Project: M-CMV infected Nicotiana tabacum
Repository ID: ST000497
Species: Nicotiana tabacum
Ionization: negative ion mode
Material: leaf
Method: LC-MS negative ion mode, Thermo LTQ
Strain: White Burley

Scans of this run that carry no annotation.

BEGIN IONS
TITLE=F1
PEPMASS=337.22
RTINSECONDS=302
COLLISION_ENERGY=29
104.89 4
111.02 3
122.87 45
124.92 22
137.08 3
140.90 100
194.90 17
217.14 4
275.11 1
301.24 2
319.03 30
END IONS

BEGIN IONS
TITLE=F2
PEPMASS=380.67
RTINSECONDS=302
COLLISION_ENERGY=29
167.21 4
181.08 12
198.99 5
217.09 26
235.24 12
240.84 4
243.09 4
293.12 7
295.34 9
299.36 6
307.25 5
310.96 6
337.21 8
341.22 3
345.31 9
351.38 5
363.18 100
379.16 3
END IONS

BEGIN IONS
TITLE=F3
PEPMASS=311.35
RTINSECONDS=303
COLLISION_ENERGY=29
126.94 2
155.03 4
171.00 57
172.02 6
183.01 5
185.14 7
187.00 3
188.10 2
201.01 37
202.12 4
210.07 3
265.28 2
267.37 2
275.19 26
276.16 6
291.75 4
293.14 100
294.21 18
END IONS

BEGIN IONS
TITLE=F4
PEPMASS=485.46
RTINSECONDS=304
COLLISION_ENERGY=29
142.82 6
158.86 12
160.91 77
161.86 5
178.95 6
231.27 2
249.11 6
275.21 7
321.43 3
322.58 5
323.30 32
324.29 5
345.23 1
440.98 3
449.26 1
466.66 17
467.28 100
468.38 21
END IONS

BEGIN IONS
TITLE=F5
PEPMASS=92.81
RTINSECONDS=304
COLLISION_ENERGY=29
71.90 1
72.89 1
92.78 100
END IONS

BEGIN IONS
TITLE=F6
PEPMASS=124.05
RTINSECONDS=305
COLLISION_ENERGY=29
59.81 7
61.82 39
79.79 11
80.78 5
81.95 1
90.86 22
92.98 1
93.98 1
96.86 5
104.03 1
104.84 5
108.88 2
121.88 1
123.77 100
END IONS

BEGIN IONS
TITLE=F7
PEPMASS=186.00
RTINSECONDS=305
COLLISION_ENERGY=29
90.79 22
91.82 20
92.91 19
115.65 16
116.80 14
122.88 16
123.89 35
124.89 22
134.94 11
140.91 18
146.08 18
146.89 42
148.01 34
149.00 12
165.88 40
166.82 100
168.01 36
186.09 13
END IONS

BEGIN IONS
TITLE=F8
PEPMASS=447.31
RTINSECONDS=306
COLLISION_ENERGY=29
148.87 6
152.95 1
158.84 2
178.89 4
240.98 1
267.11 2
313.66 1
315.32 1
347.24 7
348.33 1
359.23 1
416.54 2
417.18 17
418.17 4
431.11 1
432.29 3
433.30 1
447.19 100
END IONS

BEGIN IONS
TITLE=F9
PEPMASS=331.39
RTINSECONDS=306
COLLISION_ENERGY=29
313.32 100
314.25 25
331.35 26
END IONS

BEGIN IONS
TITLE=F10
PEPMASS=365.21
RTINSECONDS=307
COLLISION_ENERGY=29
321.15 3
347.31 100
348.25 7
END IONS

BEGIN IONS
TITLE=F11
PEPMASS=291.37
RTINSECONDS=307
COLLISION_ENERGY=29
125.01 5
127.01 3
141.02 2
146.97 2
171.05 11
185.03 100
186.06 9
193.05 5
197.15 13
198.98 2
209.16 6
223.10 2
247.06 19
248.13 3
273.13 53
274.19 10
275.23 4
289.07 7
END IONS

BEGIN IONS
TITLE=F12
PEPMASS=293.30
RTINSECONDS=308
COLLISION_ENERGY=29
171.05 25
184.98 6
186.03 2
196.91 2
231.20 1
275.18 100
276.28 3
END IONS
